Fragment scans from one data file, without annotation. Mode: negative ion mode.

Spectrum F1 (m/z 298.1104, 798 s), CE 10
226.145; 7 / 254.140; 10 / 298.110; 1000

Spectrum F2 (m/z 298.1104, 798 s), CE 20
59.014; 10 / 76.022; 248 / 79.957; 9 / 80.965; 6 / 155.108; 6 / 194.118; 8 / 218.082; 9 / 219.030; 18 / 219.066; 35 / 225.077; 5 / 231.064; 8 / 245.071; 6 / 251.975; 11 / 254.120; 141 / 298.110; 1000

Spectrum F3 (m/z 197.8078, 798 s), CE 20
152.895; 7 / 153.092; 8 / 160.842; 262 / 161.842; 17 / 162.839; 703 / 163.839; 9 / 197.808; 1000

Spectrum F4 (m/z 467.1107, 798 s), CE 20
109.028; 12 / 188.985; 1000 / 189.989; 45

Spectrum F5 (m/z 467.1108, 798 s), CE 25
109.028; 30 / 113.023; 13 / 188.985; 1000 / 189.989; 44

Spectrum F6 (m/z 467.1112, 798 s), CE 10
188.986; 1000 / 189.989; 42 / 467.111; 604

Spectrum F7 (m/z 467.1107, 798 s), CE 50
79.956; 108 / 80.964; 22 / 85.028; 13 / 102.946; 14 / 109.028; 1000 / 110.032; 44 / 113.023; 10 / 116.927; 10 / 188.985; 662 / 189.989; 29

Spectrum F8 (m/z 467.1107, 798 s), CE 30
109.028; 75 / 113.023; 13 / 188.985; 1000 / 189.989; 44

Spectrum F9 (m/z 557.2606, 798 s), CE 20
113.023; 7 / 188.985; 62 / 557.260; 1000

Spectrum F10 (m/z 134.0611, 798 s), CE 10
133.873; 10 / 134.025; 8 / 134.061; 1000

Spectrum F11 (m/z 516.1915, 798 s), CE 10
188.986; 21 / 230.996; 1000 / 232.000; 59 / 245.012; 107 / 271.028; 153 / 330.101; 471 / 331.104; 49 / 374.091; 666 / 375.094; 87 / 436.963; 11 / 516.191; 327

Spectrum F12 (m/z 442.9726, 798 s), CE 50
59.013; 14 / 71.013; 17 / 79.956; 115 / 80.964; 28 / 85.028; 25 / 102.946; 24 / 107.049; 71 / 109.028; 1000 / 110.032; 50 / 113.023; 16 / 151.039; 437 / 152.042; 28 / 160.841; 14 / 162.838; 20 / 187.006; 15 / 188.985; 572 / 189.989; 28 / 230.996; 109

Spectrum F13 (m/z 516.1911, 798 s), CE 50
79.956; 79 / 80.964; 26 / 95.951; 31 / 106.041; 60 / 107.049; 82 / 109.028; 16 / 136.921; 17 / 151.039; 1000 / 152.042; 59 / 165.055; 348 / 166.058; 23 / 187.006; 46 / 188.985; 16 / 191.070; 112 / 230.996; 809 / 231.999; 48 / 245.012; 99 / 271.027; 69

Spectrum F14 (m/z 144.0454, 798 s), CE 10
102.056; 6 / 144.045; 1000

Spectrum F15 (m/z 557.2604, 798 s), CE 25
113.023; 16 / 188.985; 43 / 557.259; 1000

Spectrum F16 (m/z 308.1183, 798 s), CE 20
87.009; 21 / 124.007; 8 / 170.046; 5 / 174.956; 14 / 178.051; 7 / 178.949; 12 / 195.957; 7 / 240.124; 10 / 262.004; 55 / 308.118; 1000

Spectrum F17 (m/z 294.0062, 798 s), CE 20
136.932; 11 / 164.927; 191 / 226.018; 1000

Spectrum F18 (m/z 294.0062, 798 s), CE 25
79.957; 34 / 80.965; 17 / 136.932; 54 / 146.061; 46 / 164.927; 230 / 214.087; 10 / 226.018; 1000

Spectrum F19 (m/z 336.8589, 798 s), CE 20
102.948; 195 / 146.938; 1000 / 180.844; 56 / 190.928; 467 / 200.880; 173 / 203.903; 65 / 206.823; 84 / 218.868; 86 / 243.879; 45 / 247.893; 52 / 261.890; 82 / 266.814; 35 / 266.886; 32 / 268.868; 180 / 280.853; 38 / 280.889; 33 / 292.782; 52 / 308.777; 39

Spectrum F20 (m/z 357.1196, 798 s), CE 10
113.024; 14 / 175.024; 11 / 188.986; 14 / 288.911; 26 / 297.039; 7 / 311.055; 30 / 357.119; 1000

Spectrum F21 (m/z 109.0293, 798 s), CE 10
108.022; 115 / 108.045; 10 / 109.029; 1000

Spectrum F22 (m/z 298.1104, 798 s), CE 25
59.014; 26 / 76.022; 1000 / 79.957; 34 / 80.965; 20 / 155.108; 31 / 194.118; 18 / 218.082; 21 / 219.030; 25 / 219.066; 93 / 221.079; 18 / 231.064; 14 / 251.975; 17 / 254.120; 229 / 298.110; 839

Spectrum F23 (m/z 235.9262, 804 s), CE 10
101.941; 201 / 116.928; 11 / 145.930; 1000 / 146.932; 15 / 178.051; 15 / 190.928; 24 / 192.959; 15 / 235.926; 152

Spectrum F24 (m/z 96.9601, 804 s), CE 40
78.959; 383 / 79.957; 1000 / 94.993; 11 / 96.960; 872

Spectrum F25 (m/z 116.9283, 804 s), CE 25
59.013; 6 / 71.050; 7 / 73.029; 36 / 74.007; 9 / 74.024; 5 / 99.925; 314 / 100.926; 6 / 116.928; 1000

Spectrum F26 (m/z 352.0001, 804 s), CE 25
57.975; 121 / 79.957; 36 / 112.937; 185 / 113.024; 37 / 132.012; 939 / 166.000; 1000 / 170.013; 52 / 185.999; 156 / 192.900; 17 / 218.979; 676 / 223.088; 96 / 226.018; 28 / 265.981; 29 / 272.065; 38 / 272.093; 60 / 276.055; 136 / 308.177; 85 / 351.999; 892

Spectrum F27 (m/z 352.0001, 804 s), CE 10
283.976; 7 / 351.999; 1000

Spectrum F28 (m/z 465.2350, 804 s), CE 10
465.140; 17 / 465.198; 59 / 465.234; 1000

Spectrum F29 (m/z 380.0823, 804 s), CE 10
113.024; 17 / 175.025; 10 / 182.082; 9 / 204.066; 5 / 380.080; 1000

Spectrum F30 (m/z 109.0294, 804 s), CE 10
108.022; 111 / 109.029; 1000

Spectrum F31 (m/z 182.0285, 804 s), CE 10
181.977; 10 / 181.992; 18 / 182.028; 1000 / 182.082; 6

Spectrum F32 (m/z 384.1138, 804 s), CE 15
112.985; 6 / 113.024; 28 / 114.027; 5 / 175.025; 14 / 193.035; 8 / 209.080; 24 / 316.965; 6 / 326.100; 13 / 384.112; 1000

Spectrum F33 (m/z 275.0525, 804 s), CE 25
112.985; 19 / 181.085; 11 / 195.066; 30 / 207.064; 1000 / 217.018; 33 / 230.988; 27 / 231.062; 74 / 275.052; 244

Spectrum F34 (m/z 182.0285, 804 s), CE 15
140.018; 13 / 182.028; 1000

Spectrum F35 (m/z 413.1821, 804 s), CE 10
188.986; 46 / 193.034; 6 / 300.963; 6 / 366.851; 12 / 367.066; 6 / 413.181; 1000

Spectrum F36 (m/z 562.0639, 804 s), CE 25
109.028; 22 / 113.023; 30 / 175.024; 12 / 188.985; 1000 / 189.989; 42 / 210.967; 70 / 387.001; 10

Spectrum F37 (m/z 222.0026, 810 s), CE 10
61.988; 80 / 137.024; 1000 / 154.898; 15 / 177.913; 34 / 193.985; 13 / 222.002; 493

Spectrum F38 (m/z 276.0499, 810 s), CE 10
164.072; 15 / 208.062; 1000 / 229.874; 14 / 276.049; 345

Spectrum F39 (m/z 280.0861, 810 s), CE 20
124.007; 159 / 126.904; 7 / 145.061; 31 / 164.071; 8 / 200.922; 12 / 244.061; 7 / 261.072; 13 / 280.086; 1000

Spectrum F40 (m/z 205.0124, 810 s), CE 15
93.035; 15 / 137.024; 1000 / 158.951; 26 / 177.004; 25

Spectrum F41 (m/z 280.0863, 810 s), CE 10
244.061; 6 / 262.072; 8 / 280.086; 1000

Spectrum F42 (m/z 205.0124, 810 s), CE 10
137.024; 1000 / 158.951; 16 / 205.012; 45

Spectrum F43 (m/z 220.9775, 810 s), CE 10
137.024; 7 / 148.955; 8 / 192.982; 57 / 194.998; 48 / 202.913; 8 / 220.977; 1000

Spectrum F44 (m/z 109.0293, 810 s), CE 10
108.022; 111 / 108.045; 6 / 109.029; 1000

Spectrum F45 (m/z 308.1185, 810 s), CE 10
87.008; 9 / 174.956; 6 / 178.949; 6 / 239.948; 31 / 262.004; 23 / 308.118; 1000

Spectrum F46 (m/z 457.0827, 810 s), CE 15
113.024; 26 / 174.956; 11 / 175.025; 28 / 193.035; 12 / 217.017; 7 / 245.082; 7 / 281.102; 5 / 320.887; 12 / 389.086; 5 / 411.062; 9 / 457.081; 1000

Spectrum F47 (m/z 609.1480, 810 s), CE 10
433.114; 256 / 609.146; 1000

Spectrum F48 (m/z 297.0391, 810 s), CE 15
137.024; 1000 / 166.924; 22 / 297.039; 178

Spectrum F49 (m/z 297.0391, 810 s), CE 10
137.024; 887 / 166.924; 23 / 297.039; 1000

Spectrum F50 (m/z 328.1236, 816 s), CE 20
146.923; 6 / 174.956; 5 / 198.936; 10 / 281.987; 7 / 284.986; 5 / 328.123; 1000

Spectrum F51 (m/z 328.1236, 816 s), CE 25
124.007; 12 / 198.936; 5 / 240.996; 7 / 281.986; 7 / 283.978; 10 / 284.986; 10 / 328.123; 1000

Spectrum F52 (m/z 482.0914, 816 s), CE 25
113.024; 11 / 227.059; 40 / 307.016; 1000 / 308.019; 48 / 482.091; 19

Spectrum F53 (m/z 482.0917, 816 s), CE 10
307.016; 1000 / 308.019; 43 / 482.091; 342

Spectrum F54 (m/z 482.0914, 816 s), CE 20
307.016; 1000 / 308.019; 47 / 482.091; 28

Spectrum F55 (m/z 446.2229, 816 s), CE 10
113.024; 11 / 175.024; 17 / 242.943; 14 / 310.931; 13 / 378.919; 6 / 446.222; 1000

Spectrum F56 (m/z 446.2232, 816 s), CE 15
113.024; 35 / 174.956; 17 / 175.025; 36 / 176.028; 6 / 193.035; 10 / 217.017; 7 / 242.944; 26 / 271.050; 8 / 271.155; 6 / 310.931; 5 / 359.190; 55 / 401.077; 8 / 428.158; 10 / 446.222; 1000

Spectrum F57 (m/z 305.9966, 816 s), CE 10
174.956; 6 / 216.930; 10 / 239.090; 81 / 271.027; 11 / 305.996; 1000

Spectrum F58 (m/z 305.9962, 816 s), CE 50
71.013; 137 / 91.911; 331 / 105.927; 157 / 107.906; 398 / 122.893; 138 / 133.922; 1000 / 134.930; 112 / 148.909; 243 / 149.917; 217 / 157.086; 138 / 160.945; 143 / 176.941; 126 / 178.920; 135 / 179.068; 546 / 202.992; 226 / 217.008; 143 / 227.037; 204 / 260.998; 111

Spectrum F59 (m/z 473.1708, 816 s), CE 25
85.028; 31 / 113.023; 181 / 175.024; 69 / 188.985; 37 / 193.034; 46 / 210.967; 46 / 255.053; 74 / 273.065; 262 / 274.068; 21 / 297.170; 46 / 315.076; 221 / 353.128; 103 / 365.026; 59 / 405.213; 32 / 413.149; 751 / 414.152; 109 / 455.159; 46 / 473.170; 1000

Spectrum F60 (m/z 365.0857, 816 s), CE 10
85.029; 13 / 95.013; 13 / 113.024; 219 / 131.034; 13 / 174.956; 30 / 175.024; 362 / 188.035; 11 / 188.986; 46 / 190.051; 112 / 193.035; 35 / 297.098; 931 / 298.101; 108 / 365.085; 1000

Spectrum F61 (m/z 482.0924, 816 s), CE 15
307.016; 1000 / 308.020; 12 / 482.091; 84

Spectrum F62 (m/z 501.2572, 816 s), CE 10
297.038; 22 / 325.093; 15 / 501.256; 1000

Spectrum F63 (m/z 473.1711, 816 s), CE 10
113.023; 10 / 175.024; 23 / 188.985; 12 / 255.064; 5 / 393.028; 6 / 413.148; 5 / 473.170; 1000

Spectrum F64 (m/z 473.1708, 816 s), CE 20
85.028; 8 / 113.023; 74 / 175.024; 53 / 188.986; 17 / 193.034; 22 / 210.967; 14 / 273.065; 37 / 297.170; 24 / 315.076; 65 / 365.026; 25 / 393.027; 8 / 405.176; 13 / 405.212; 15 / 413.149; 203 / 414.151; 28 / 427.194; 10 / 455.159; 15 / 473.170; 1000

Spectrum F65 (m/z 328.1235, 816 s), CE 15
174.956; 5 / 198.936; 9 / 281.986; 6 / 328.123; 1000

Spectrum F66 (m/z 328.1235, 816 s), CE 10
192.929; 7 / 198.936; 5 / 328.123; 1000

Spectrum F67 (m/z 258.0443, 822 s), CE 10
178.087; 11 / 190.928; 7 / 219.845; 12 / 221.842; 24 / 258.044; 1000

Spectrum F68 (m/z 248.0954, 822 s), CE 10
112.985; 27 / 164.072; 22 / 202.913; 6 / 220.924; 6 / 248.095; 1000

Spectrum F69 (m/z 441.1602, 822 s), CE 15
113.024; 16 / 175.025; 16 / 193.035; 8 / 265.108; 9 / 304.914; 75 / 441.159; 1000

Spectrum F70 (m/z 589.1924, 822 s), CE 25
72.993; 17 / 113.024; 60 / 133.014; 32 / 137.024; 47 / 153.017; 27 / 154.996; 212 / 175.025; 26 / 193.035; 19 / 215.017; 162 / 304.914; 13 / 521.203; 1000 / 543.185; 27 / 589.190; 42

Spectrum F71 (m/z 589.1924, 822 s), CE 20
113.024; 33 / 133.014; 18 / 137.024; 41 / 153.017; 25 / 154.996; 156 / 175.025; 25 / 215.017; 220 / 304.914; 18 / 521.203; 1000 / 543.186; 95 / 589.190; 264

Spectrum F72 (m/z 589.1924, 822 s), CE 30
59.014; 25 / 71.014; 32 / 72.993; 29 / 75.009; 46 / 85.029; 36 / 87.008; 18 / 89.024; 17 / 113.024; 144 / 133.014; 55 / 137.024; 64 / 153.017; 21 / 154.996; 226 / 157.014; 17 / 175.025; 34 / 193.035; 47 / 215.017; 93 / 521.203; 1000

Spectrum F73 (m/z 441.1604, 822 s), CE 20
113.024; 31 / 174.956; 13 / 175.025; 18 / 193.035; 12 / 265.108; 16 / 265.144; 6 / 304.914; 62 / 441.159; 1000

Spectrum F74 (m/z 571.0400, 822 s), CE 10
535.062; 20 / 571.039; 1000

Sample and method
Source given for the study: Homo sapiens
Study: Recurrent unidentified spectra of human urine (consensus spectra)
